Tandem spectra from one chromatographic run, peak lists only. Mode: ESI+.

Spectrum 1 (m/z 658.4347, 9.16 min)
658.436 ... 100%, 655.456 ... 5%, 133.089 ... 2%, 89.062 ... 2%, 655.942 ... 2%, 102.068 ... 2%, 656.449 ... 1%, 175.136 ... 1%, 135.080 ... 1%, 337.113 ... 1%, 149.098 ... 1%, 117.093 ... 1%, 87.047 ... 1%, 177.115 ... 1%, 211.094 ... 1%, 331.179 ... 1%, 183.103 ... 1%, 188.108 ... 1%

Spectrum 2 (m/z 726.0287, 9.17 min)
724.473 ... 100%, 723.403 ... 23%, 447.298 ... 16%, 724.408 ... 15%, 563.382 ... 14%, 175.135 ... 14%, 505.341 ... 13%, 389.257 ... 12%, 621.425 ... 11%, 117.092 ... 11%, 157.105 ... 10%, 186.126 ... 8%, 445.282 ... 8%, 313.205 ... 7%, 679.470 ... 6%, 713.479 ... 6%, 667.332 ... 6%, 337.111 ... 5%

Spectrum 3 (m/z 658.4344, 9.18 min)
658.434 ... 100%, 655.452 ... 5%, 133.088 ... 3%, 656.466 ... 2%, 655.958 ... 2%, 337.104 ... 2%, 463.261 ... 1%, 85.104 ... 1%, 71.088 ... 1%, 87.046 ... 1%, 211.099 ... 1%, 157.124 ... 1%, 551.310 ... 1%, 375.212 ... 1%, 317.160 ... 1%, 532.287 ... 1%, 147.085 ... 1%, 157.105 ... 1%

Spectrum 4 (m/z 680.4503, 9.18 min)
680.447 ... 100%, 365.139 ... 51%, 337.107 ... 25%, 366.142 ... 12%, 677.469 ... 5%, 338.112 ... 5%, 661.456 ... 3%, 101.064 ... 3%, 614.400 ... 2%, 367.146 ... 2%, 678.477 ... 2%, 660.458 ... 1%, 80.950 ... 1%, 149.096 ... 1%, 243.102 ... 1%, 677.377 ... 1%, 133.090 ... 1%, 287.157 ... 1%

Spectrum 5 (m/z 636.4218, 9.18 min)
636.419 ... 100%, 633.458 ... 4%, 634.448 ... 3%, 633.141 ... 2%, 634.149 ... 2%, 135.082 ... 2%, 133.087 ... 1%, 303.169 ... 1%, 163.080 ... 1%, 361.179 ... 1%, 147.120 ... 1%, 85.103 ... 1%

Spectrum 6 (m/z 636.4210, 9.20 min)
636.419 ... 100%, 633.443 ... 7%, 634.443 ... 5%, 634.167 ... 3%, 123.044 ... 2%, 633.942 ... 2%, 121.067 ... 2%, 633.158 ... 2%, 89.062 ... 1%, 133.087 ... 1%, 85.103 ... 1%, 184.891 ... 1%, 216.092 ... 1%, 321.169 ... 1%, 413.269 ... 1%

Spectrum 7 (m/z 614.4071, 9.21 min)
614.405 ... 100%, 337.105 ... 3%, 409.350 ... 3%, 184.890 ... 3%, 427.357 ... 2%, 87.047 ... 2%, 83.088 ... 2%, 612.724 ... 2%, 291.161 ... 2%, 612.451 ... 2%, 317.176 ... 2%, 413.263 ... 2%, 85.105 ... 2%, 551.326 ... 2%, 230.118 ... 2%, 271.147 ... 2%, 284.816 ... 2%, 411.375 ... 2%

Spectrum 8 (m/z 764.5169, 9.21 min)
764.515 ... 100%, 761.581 ... 8%, 762.587 ... 5%, 762.516 ... 3%, 337.111 ... 3%, 761.521 ... 3%, 719.495 ... 2%, 389.256 ... 2%, 197.085 ... 2%, 680.950 ... 2%, 728.504 ... 2%, 582.476 ... 1%, 287.156 ... 1%, 729.011 ... 1%, 184.076 ... 1%, 719.998 ... 1%, 284.820 ... 1%, 371.242 ... 1%

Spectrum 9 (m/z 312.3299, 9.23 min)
312.329 ... 100%, 149.062 ... 31%, 105.035 ... 14%, 88.078 ... 5%, 116.110 ... 4%, 170.153 ... 2%, 157.102 ... 2%, 158.154 ... 2%, 95.087 ... 2%

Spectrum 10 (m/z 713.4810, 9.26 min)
713.483 ... 100%, 710.427 ... 8%, 690.982 ... 4%, 690.480 ... 3%, 115.077 ... 2%, 445.282 ... 2%, 387.240 ... 2%, 711.427 ... 2%, 117.093 ... 2%, 389.257 ... 2%, 691.476 ... 2%, 505.343 ... 2%, 563.381 ... 2%, 621.422 ... 2%, 447.298 ... 2%, 709.972 ... 2%, 175.134 ... 2%, 503.325 ... 1%

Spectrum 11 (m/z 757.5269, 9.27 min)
757.527 ... 100%, 754.507 ... 2%, 755.517 ... 1%, 117.094 ... 1%, 389.256 ... 1%, 753.999 ... 1%, 447.302 ... 1%, 175.135 ... 1%, 505.343 ... 1%, 679.468 ... 1%

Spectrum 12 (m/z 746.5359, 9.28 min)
447.297 ... 100%, 117.093 ... 98%, 389.254 ... 86%, 505.340 ... 77%, 175.135 ... 68%, 621.425 ... 57%, 679.468 ... 56%, 563.381 ... 55%, 584.494 ... 51%, 737.509 ... 49%, 313.203 ... 39%, 233.177 ... 39%, 186.127 ... 38%, 506.345 ... 31%, 157.105 ... 28%, 331.213 ... 27%, 429.286 ... 27%, 115.077 ... 26%

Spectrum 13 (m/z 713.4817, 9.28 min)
713.482 ... 100%, 690.978 ... 5%, 690.481 ... 4%, 710.423 ... 3%, 115.077 ... 3%, 691.487 ... 2%, 117.092 ... 2%, 710.469 ... 2%, 709.975 ... 1%, 387.240 ... 1%, 505.339 ... 1%, 503.327 ... 1%, 445.280 ... 1%, 679.472 ... 1%, 691.977 ... 1%, 156.097 ... 1%, 447.297 ... 1%, 711.421 ... 1%

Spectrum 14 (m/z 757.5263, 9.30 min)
757.527 ... 100%, 117.093 ... 1%, 447.298 ... 1%, 505.343 ... 1%, 563.383 ... 1%, 389.255 ... 1%, 679.467 ... 1%, 175.135 ... 1%, 754.513 ... 1%, 621.430 ... 1%

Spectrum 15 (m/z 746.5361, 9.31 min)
117.093 ... 100%, 505.340 ... 94%, 447.298 ... 86%, 389.256 ... 85%, 175.134 ... 81%, 563.383 ... 70%, 621.426 ... 64%, 584.496 ... 58%, 679.469 ... 55%, 331.212 ... 42%, 737.510 ... 42%, 233.177 ... 39%, 313.201 ... 36%, 157.123 ... 33%, 115.078 ... 33%, 186.126 ... 32%, 585.498 ... 30%, 448.298 ... 30%

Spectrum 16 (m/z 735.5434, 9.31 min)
175.134 ... 100%, 117.093 ... 82%, 108.088 ... 67%, 115.077 ... 34%, 157.123 ... 29%, 87.046 ... 29%, 99.083 ... 27%, 233.176 ... 25%, 137.108 ... 22%, 570.498 ... 19%, 291.219 ... 15%, 731.975 ... 12%, 176.140 ... 11%, 732.486 ... 10%, 733.549 ... 10%, 166.129 ... 9%, 569.506 ... 8%, 158.126 ... 8%

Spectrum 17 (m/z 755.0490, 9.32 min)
389.254 ... 100%, 563.381 ... 99%, 505.342 ... 98%, 447.298 ... 94%, 175.136 ... 94%, 753.502 ... 80%, 117.092 ... 75%, 737.513 ... 65%, 157.105 ... 63%, 679.465 ... 60%, 621.422 ... 56%, 313.200 ... 50%, 743.003 ... 49%, 233.177 ... 47%, 157.122 ... 41%, 186.126 ... 37%, 506.347 ... 33%, 99.081 ... 31%

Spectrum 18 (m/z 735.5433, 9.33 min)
117.093 ... 100%, 175.134 ... 65%, 108.087 ... 62%, 157.124 ... 48%, 115.077 ... 37%, 87.046 ... 37%, 137.109 ... 32%, 233.176 ... 28%, 99.081 ... 26%, 166.129 ... 16%, 309.230 ... 13%, 291.218 ... 12%, 570.502 ... 10%, 367.272 ... 10%, 118.097 ... 10%, 731.981 ... 9%, 101.097 ... 9%, 337.109 ... 8%

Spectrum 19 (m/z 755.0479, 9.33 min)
117.093 ... 100%, 447.297 ... 100%, 505.340 ... 96%, 563.382 ... 86%, 621.425 ... 82%, 389.255 ... 73%, 175.134 ... 68%, 233.176 ... 64%, 753.489 ... 61%, 679.465 ... 59%, 737.506 ... 53%, 186.125 ... 44%, 743.003 ... 39%, 742.506 ... 39%, 157.122 ... 39%, 738.516 ... 32%, 215.145 ... 31%, 680.469 ... 31%

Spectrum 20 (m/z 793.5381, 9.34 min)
793.537 ... 100%, 758.029 ... 4%, 757.526 ... 3%, 337.109 ... 2%, 612.523 ... 2%, 758.525 ... 2%, 720.004 ... 2%, 791.523 ... 2%, 505.334 ... 2%, 287.150 ... 1%, 748.529 ... 1%, 284.818 ... 1%, 749.528 ... 1%, 774.504 ... 1%, 365.139 ... 1%, 251.159 ... 1%, 713.484 ... 1%, 175.132 ... 1%

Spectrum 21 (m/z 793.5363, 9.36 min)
793.536 ... 100%, 612.525 ... 7%, 624.494 ... 4%, 757.526 ... 4%, 613.529 ... 3%, 758.030 ... 3%, 337.111 ... 2%, 791.536 ... 2%, 748.521 ... 2%, 345.190 ... 2%, 117.095 ... 2%, 172.099 ... 1%, 774.482 ... 1%, 690.478 ... 1%, 403.229 ... 1%, 621.412 ... 1%, 631.554 ... 1%, 287.151 ... 1%

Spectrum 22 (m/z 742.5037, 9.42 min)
742.503 ... 100%, 117.093 ... 8%, 115.077 ... 8%, 389.256 ... 5%, 387.240 ... 5%, 563.385 ... 4%, 447.294 ... 4%, 505.341 ... 4%, 445.282 ... 4%, 175.134 ... 3%, 719.501 ... 3%, 679.468 ... 3%, 621.424 ... 3%, 719.998 ... 3%, 503.323 ... 3%, 561.367 ... 3%, 737.509 ... 3%, 720.510 ... 3%

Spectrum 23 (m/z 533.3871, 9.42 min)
533.386 ... 100%, 531.393 ... 4%, 337.111 ... 2%, 531.343 ... 1%, 184.894 ... 1%, 415.288 ... 1%, 131.071 ... 1%, 138.910 ... 1%, 357.272 ... 1%, 180.079 ... 1%

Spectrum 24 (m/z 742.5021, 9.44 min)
742.502 ... 100%, 719.499 ... 5%, 115.077 ... 4%, 719.999 ... 3%, 447.293 ... 3%, 505.337 ... 2%, 563.387 ... 2%, 389.253 ... 2%, 387.240 ... 2%, 445.282 ... 2%, 175.135 ... 2%, 621.424 ... 2%, 679.472 ... 1%, 117.092 ... 1%, 720.501 ... 1%, 81.033 ... 1%, 561.366 ... 1%, 677.452 ... 1%

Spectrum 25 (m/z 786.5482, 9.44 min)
786.547 ... 100%, 757.524 ... 1%, 175.136 ... 1%, 447.295 ... 1%, 389.255 ... 1%, 758.025 ... 1%, 621.427 ... 1%, 260.240 ... 1%, 505.338 ... 1%, 186.125 ... 1%, 115.077 ... 1%, 756.529 ... 1%, 563.389 ... 1%, 758.529 ... 1%, 117.091 ... 1%, 679.464 ... 1%, 564.390 ... 1%, 737.503 ... 1%

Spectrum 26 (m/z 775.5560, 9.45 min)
447.298 ... 100%, 117.093 ... 93%, 389.252 ... 86%, 175.135 ... 82%, 505.337 ... 79%, 563.381 ... 79%, 233.177 ... 70%, 679.467 ... 60%, 737.508 ... 57%, 621.422 ... 56%, 331.214 ... 35%, 115.076 ... 33%, 99.082 ... 31%, 622.430 ... 29%, 313.200 ... 27%, 157.123 ... 24%, 371.242 ... 23%, 157.105 ... 23%

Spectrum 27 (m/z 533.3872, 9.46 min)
533.389 ... 100%, 531.391 ... 25%, 337.108 ... 10%, 251.132 ... 6%, 193.087 ... 6%, 223.093 ... 5%, 190.052 ... 4%

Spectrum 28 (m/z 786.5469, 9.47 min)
786.547 ... 100%, 447.294 ... 1%, 621.424 ... 1%, 117.092 ... 1%, 389.255 ... 1%, 505.337 ... 1%, 737.509 ... 1%, 175.134 ... 1%, 757.527 ... 1%

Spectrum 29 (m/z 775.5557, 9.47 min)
505.339 ... 100%, 447.297 ... 100%, 117.092 ... 98%, 389.255 ... 82%, 175.135 ... 75%, 563.383 ... 67%, 679.468 ... 53%, 621.425 ... 52%, 737.508 ... 50%, 233.176 ... 39%, 157.124 ... 38%, 186.126 ... 33%, 313.200 ... 32%, 331.215 ... 30%, 506.342 ... 29%, 622.428 ... 27%, 157.104 ... 27%, 390.258 ... 25%

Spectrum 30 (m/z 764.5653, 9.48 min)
117.093 ... 100%, 175.134 ... 84%, 108.087 ... 81%, 157.124 ... 53%, 87.046 ... 48%, 233.175 ... 48%, 137.108 ... 47%, 115.077 ... 46%, 367.273 ... 21%, 99.083 ... 21%, 291.221 ... 19%, 166.130 ... 15%, 101.097 ... 13%, 337.109 ... 13%, 173.119 ... 11%, 251.189 ... 9%, 231.159 ... 9%, 425.316 ... 9%

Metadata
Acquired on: maXis
Sample: material: swab
Study: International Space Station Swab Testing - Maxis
